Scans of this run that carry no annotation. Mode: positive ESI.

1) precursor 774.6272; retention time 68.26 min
MAIN PEAKS (over 20%):
184.0630, 731.6760, 756.7531
OTHER PEAKS (up to 20%):
386.3541, 389.2719, 391.3831, 464.3899, 478.4357, 522.3707, 523.2361, 550.5771, 575.0510, 633.7876, 650.7979, 676.6353, 716.6417, 732.5852, 740.0033, 747.5651, 760.6431

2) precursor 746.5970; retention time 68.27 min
MAIN PEAKS (over 20%):
184.0100
OTHER PEAKS (up to 20%):
185.0065, 463.3488, 476.1078, 508.4389, 545.7856, 548.4742, 605.5630, 624.4755, 672.6688, 704.5303, 705.4069, 716.8506, 727.8531, 728.7623, 729.6398

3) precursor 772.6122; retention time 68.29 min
MAIN PEAKS (over 20%):
184.0545, 264.2206, 278.2554, 488.5924, 516.5321, 530.4902, 544.6808, 715.1412, 754.7518, 755.7445
OTHER PEAKS (up to 20%):
237.9321, 250.2055, 265.1026, 337.0405, 391.4729, 500.1092, 501.4306, 505.7411, 528.7853, 561.5817, 577.5005, 584.3018, 619.1865, 649.4206, 698.6759, 712.8040, 729.4963, 752.3597

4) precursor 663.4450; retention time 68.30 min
MAIN PEAKS (over 20%):
607.4178
OTHER PEAKS (up to 20%):
551.3503, 608.2738

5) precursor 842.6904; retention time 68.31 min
MAIN PEAKS (over 20%):
184.0262, 719.8185, 783.3070, 824.8623
OTHER PEAKS (up to 20%):
272.3422, 393.1461, 445.4068, 464.5010, 506.4441, 517.2965, 525.6039, 612.7117, 637.7797, 648.7172, 657.5599, 718.7607, 755.6997, 772.8459, 784.3151, 785.2123, 787.3044, 797.0133, 812.8754, 823.7474, 825.8569, 833.7415, 839.0646, 840.3870

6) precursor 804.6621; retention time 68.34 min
MAIN PEAKS (over 20%):
183.9379, 185.0522, 774.7222, 786.7428
OTHER PEAKS (up to 20%):
186.1123, 355.2085, 381.3409, 473.0665, 522.6006, 550.5460, 553.5375, 556.4899, 576.6614, 591.8129, 650.8325, 660.7679, 680.8651, 681.6287, 684.2433, 719.9084, 733.2152, 740.6737, 745.6497, 746.3402, 771.0983, 772.3721, 776.0671, 787.4705

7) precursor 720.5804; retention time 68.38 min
MAIN PEAKS (over 20%):
183.9652, 185.0540, 594.0679, 595.4474, 703.6012
OTHER PEAKS (up to 20%):
404.4052, 451.2397, 452.9932, 454.2255, 479.6757, 511.5405, 526.2830, 533.7941, 551.3322, 579.4334, 580.4434, 597.6355, 623.5327, 637.2640, 660.6790, 661.7434, 678.9048, 679.8955, 691.1754, 702.9769, 707.4303, 711.7378, 716.5361

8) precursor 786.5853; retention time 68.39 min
MAIN PEAKS (over 20%):
184.0975, 404.3758, 504.6804, 522.8579, 533.5142, 568.4049, 688.9227, 698.8711, 715.6100, 727.3306, 728.0315, 728.7267, 731.3434, 756.4404, 768.0226, 769.0785
OTHER PEAKS (up to 20%):
184.9278, 263.2588, 436.1945, 531.5909, 536.5393, 577.6117, 591.4512, 640.6373, 660.7994, 683.4110, 726.7202, 743.6006

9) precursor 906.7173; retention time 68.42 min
MAIN PEAKS (over 20%):
184.0627, 847.6957
OTHER PEAKS (up to 20%):
185.0511, 283.1550, 284.2402, 577.6604, 592.6021, 607.7050, 620.5308, 623.7296, 649.5621, 650.6223, 692.9470, 723.6693, 724.3787, 765.7662, 786.2928, 845.7073, 846.7061, 848.7144, 863.8496, 871.5171, 887.9196, 888.9778, 889.9862

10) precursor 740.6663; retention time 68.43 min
MAIN PEAKS (over 20%):
467.4279, 495.4101, 523.6207, 682.5961, 722.6998, 723.7571
OTHER PEAKS (up to 20%):
184.1147, 267.2746, 313.2656, 387.2357, 468.5359, 481.4865, 496.1695, 496.9049, 531.3461, 536.6179, 551.6118, 594.8513, 599.7620, 615.6965, 616.7451, 653.7903, 668.4279, 681.7334, 698.1760, 705.7173, 714.0361, 724.5553

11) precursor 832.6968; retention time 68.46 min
MAIN PEAKS (over 20%):
184.0160, 577.6278, 605.5562
OTHER PEAKS (up to 20%):
185.0045, 465.1822, 523.3639, 574.6409, 576.6923, 580.5363, 594.7489, 603.5669, 633.6456, 648.5674, 649.5637, 661.5438, 672.6750, 689.5867, 691.7954, 697.4517, 706.6873, 709.8993, 720.6587, 746.5358, 801.7645, 812.2673, 814.6053, 815.4874, 816.9044

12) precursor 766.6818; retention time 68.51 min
MAIN PEAKS (over 20%):
95.0843, 109.0997, 467.4024, 493.4182, 495.4333, 521.4482, 549.4797, 577.5102
OTHER PEAKS (up to 20%):
97.0999, 111.1153, 121.0995, 123.1152, 135.1150, 137.1306, 149.1304, 151.1458, 155.1409, 165.1614, 183.1718, 184.0705, 211.2023, 219.2073, 237.2178, 239.2330, 247.2381, 265.2489, 285.2379, 523.4645

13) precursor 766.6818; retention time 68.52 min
MAIN PEAKS (over 20%):
467.4813, 493.4798, 495.5064, 521.5126, 549.5282, 577.5442, 749.6666
OTHER PEAKS (up to 20%):
509.5727, 523.5286

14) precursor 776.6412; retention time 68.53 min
MAIN PEAKS (over 20%):
184.0745, 529.4569, 548.6051, 550.6251, 566.5822, 576.9529, 584.8248, 604.6207, 640.4644, 652.7794, 714.4536, 730.8210, 731.7067, 735.1345, 759.3770, 760.7365, 768.0961
OTHER PEAKS (up to 20%):
392.3818, 450.3907, 520.2739, 547.3856, 630.9670, 745.4639, 753.9185, 758.7585

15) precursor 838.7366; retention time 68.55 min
MAIN PEAKS (over 20%):
146.9795, 184.0704, 655.6093, 773.5300
OTHER PEAKS (up to 20%):
95.0842, 109.0995, 119.9872, 120.9646, 124.9983, 152.8446, 156.1360, 166.8498, 185.0740, 207.9946, 215.1286, 256.9347, 268.9747, 297.0037, 299.0180, 377.3712, 405.1082, 499.0347, 521.2547, 542.0266, 627.3950, 633.6200, 654.6136, 761.5004

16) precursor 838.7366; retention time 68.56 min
MAIN PEAKS (over 20%):
779.6895
OTHER PEAKS (up to 20%):
778.6179, 780.6949, 795.8856, 820.7771, 821.7767

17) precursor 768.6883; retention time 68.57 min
MAIN PEAKS (over 20%):
709.6301
OTHER PEAKS (up to 20%):
184.0565, 467.4345, 468.5428, 469.5609, 495.5229, 497.5124, 521.5148, 522.4346, 523.5641, 525.6638, 551.5632, 578.5125, 579.6418, 585.7532, 627.7356, 708.5619, 710.8424, 725.6605, 751.3273

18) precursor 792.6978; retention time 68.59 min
MAIN PEAKS (over 20%):
184.0092, 521.5179, 547.6455, 575.6854, 603.6703, 609.5303, 651.6973, 733.6558
OTHER PEAKS (up to 20%):
321.2518, 462.4193, 465.3777, 507.4215, 513.4382, 577.5369, 604.3958, 620.6480, 630.7731, 647.6166, 668.6936, 679.7156, 695.5223, 696.7732, 731.5570, 751.4504, 762.7091, 774.6948, 775.7628, 781.4548

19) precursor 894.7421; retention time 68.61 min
MAIN PEAKS (over 20%):
597.5413, 599.5284, 835.6621, 877.8062
OTHER PEAKS (up to 20%):
595.6110, 601.5729, 711.6630, 859.8193

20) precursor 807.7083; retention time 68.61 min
MAIN PEAKS (over 20%):
184.0705, 185.0740, 186.0748
OTHER PEAKS (up to 20%):
95.9757, 146.9798, 212.8116, 228.2761, 305.0756, 307.8384, 326.8993, 358.7960, 376.3052, 443.0864, 461.7808, 612.1110, 679.2646, 683.6478

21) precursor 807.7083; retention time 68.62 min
MAIN PEAKS (over 20%):
387.0208, 525.3586, 543.2978, 581.6399, 582.9803, 635.6584, 683.8727, 745.4784, 748.7164, 749.7804, 765.7062, 790.0101, 790.8633, 795.3823
OTHER PEAKS (up to 20%):
246.2545, 300.0206, 302.9943, 541.6416, 589.3674, 660.8818, 751.5748, 764.2512

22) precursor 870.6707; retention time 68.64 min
MAIN PEAKS (over 20%):
184.0027, 746.7664, 811.5630, 852.7373
OTHER PEAKS (up to 20%):
305.8828, 308.0203, 366.2682, 464.3876, 490.4548, 492.4527, 551.6901, 590.3984, 591.0750, 598.5652, 613.5918, 615.4478, 632.4533, 724.7928, 772.8683, 785.7761, 810.8546, 819.8940, 824.9331, 836.1675, 848.8674, 851.9226, 853.5635, 855.6300

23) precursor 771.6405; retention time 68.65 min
MAIN PEAKS (over 20%):
489.4435, 599.6531, 771.6418
OTHER PEAKS (up to 20%):
183.9454, 383.2579, 440.3364, 467.3747, 490.4650, 493.5627, 495.5998, 501.1591, 515.4562, 517.5176, 533.3922, 543.5558, 545.6931, 549.5414, 571.5782, 572.6297, 577.7322, 600.5411, 627.7139, 711.8684, 712.6382, 713.4517, 741.2924, 753.1654, 753.7740

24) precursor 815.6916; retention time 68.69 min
MAIN PEAKS (over 20%):
184.1040, 185.0387, 265.0587, 280.9118, 292.3130, 309.1139, 389.2852, 393.2516, 441.4878, 451.5243, 517.3926, 566.6199, 612.7384, 623.5363, 689.8925, 691.6439, 718.6129, 745.8180, 755.8011, 771.7126, 784.8690, 788.2888, 797.7334, 799.6094, 801.9537, 806.7595
OTHER PEAKS (up to 20%):
173.1433, 770.0494

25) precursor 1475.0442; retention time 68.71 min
MAIN PEAKS (over 20%):
325.3542, 604.5605, 871.6351, 872.4285, 873.5432, 875.6700, 899.5514, 900.6594, 1150.3881, 1387.5768, 1450.9624
OTHER PEAKS (up to 20%):
415.3500, 845.6049, 855.6071, 869.5245, 881.5936, 882.5408, 902.6929, 920.8129, 931.5110, 977.8137, 989.6578, 1029.0387, 1223.7025, 1280.8163, 1418.6666, 1439.4823, 1457.5640

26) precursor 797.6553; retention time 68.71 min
MAIN PEAKS (over 20%):
184.0707, 493.4180, 797.6520
OTHER PEAKS (up to 20%):
95.0844, 97.1000, 109.0998, 111.1155, 121.0996, 123.1153, 124.9981, 135.1150, 137.1308, 146.9797, 149.1306, 155.1407, 185.0744, 264.9834, 265.2485, 495.4315, 515.3994, 519.4320, 521.4486, 543.4299, 547.4637, 575.4963, 597.4783, 603.5257, 625.5095

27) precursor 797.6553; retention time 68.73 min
MAIN PEAKS (over 20%):
515.5423, 543.6738, 569.5068, 571.5858, 597.6321, 625.6580, 738.5737
OTHER PEAKS (up to 20%):
184.1422, 487.4609, 493.5253, 516.5150, 517.6216, 520.5198, 541.3564, 544.4828, 547.6866, 614.5497, 626.2761, 657.8002, 712.3125, 739.4813, 751.8889, 753.3276, 761.6412, 767.7721, 779.8304, 780.9088, 796.0654

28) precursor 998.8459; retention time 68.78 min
MAIN PEAKS (over 20%):
184.0703, 313.2688, 390.0269, 746.5051
OTHER PEAKS (up to 20%):
215.7593, 265.2488, 414.5079, 467.2674, 537.5156, 545.4398, 575.3528, 747.5037, 772.2610, 783.2194, 931.0113

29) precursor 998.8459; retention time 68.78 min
MAIN PEAKS (over 20%):
313.3093, 537.5404, 555.5399
OTHER PEAKS (up to 20%):
339.2425, 427.2411, 490.4616, 554.6222, 563.5793, 581.5452, 654.4100, 693.5216, 729.4590, 739.3865, 741.8596, 811.6896, 847.9089, 880.9570, 910.3954, 925.5049, 936.1655, 938.4946, 939.2140, 956.3428, 962.5641, 963.9384, 980.3973, 981.0564, 981.8458

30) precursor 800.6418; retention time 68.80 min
MAIN PEAKS (over 20%):
184.0848, 518.4333, 546.8475, 547.5273, 548.4929, 574.6454, 599.5482, 655.1055, 740.7076, 741.6930, 757.7251, 762.2463, 782.8297, 783.9193
OTHER PEAKS (up to 20%):
295.2515, 311.0388, 350.3207, 385.3642, 516.7411, 517.4396, 544.2994, 564.5868, 572.8543, 588.7288, 598.6395, 626.6388, 641.0966, 769.9867

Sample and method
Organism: Homo sapiens
Acquired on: LTQ Orbitrap Velos
Study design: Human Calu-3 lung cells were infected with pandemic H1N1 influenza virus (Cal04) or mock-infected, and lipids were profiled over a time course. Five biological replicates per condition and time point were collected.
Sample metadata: method: lipidomics LC-MS/MS, positive mode, C18 column, LTQ Orbitrap Velos; extract: MPLEx chloroform/methanol, organic phase (lipids); time: 0 h; strain: Calu-3; material: cultured lung cells, lipid extract; treatment: pandemic H1N1 influenza virus (Cal04)
Dataset: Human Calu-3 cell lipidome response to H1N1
